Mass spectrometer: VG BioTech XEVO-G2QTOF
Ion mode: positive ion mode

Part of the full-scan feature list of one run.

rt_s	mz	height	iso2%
185	163.038	1.0e3	-
185	378.994	4.6e1	-
186	559.615	2.4e2	-
186	763.096	5.8e1	-
186	145.031	3.9e1	-
223	689.238	1.5e2	-
223	788.193	6.3e1	-
223	918.253	4.4e2	-
225	819.290	7.1e1	-
227	916.243	4.8e2	-
270	491.169	7.0e1	-
272	122.026	7.3e1	-
280	630.213	1.5e2	-
280	648.224	1.3e2	-
287	122.025	2.6e2	-
300	608.135	1.3e2	-
300	528.178	5.4e1	-
301	527.204	1.8e2	-
301	481.175	9.4e1	-
302	510.189	1.7e2	-
302	528.195	7.7e1	-
303	492.176	9.4e1	-
303	608.155	2.0e2	-
307	509.180	1.3e3	-
307	510.194	2.2e2	-
307	159.081	1.0e2	-
316	493.189	2.1e2	-
319	591.150	8.5e2	-
319	493.199	1.0e2	-
325	527.200	2.5e2	-
326	481.185	7.4e1	-
327	463.182	5.7e1	-
327	527.180	1.5e2	-
327	509.179	1.4e2	-
330	481.196	3.6e1	-
331	545.201	3.2e2	-
332	545.188	2.7e2	-
349	1137.371	1.5e3	23
350	483.200	1.7e3	-
350	484.211	3.8e2	-
350	1139.345	2.1e2	-
350	1040.419	1.6e2	-
350	1119.353	5.7e1	-
351	1039.383	2.1e2	-
351	512.209	1.4e2	-
351	1022.387	1.7e2	-
351	512.184	3.5e1	-
353	1138.398	2.2e2	-
395	476.175	3.4e1	-
397	493.187	8.1e2	-
658	227.203	3.5e1	-
785	141.956	1.7e2	-
790	141.961	1.6e2	-
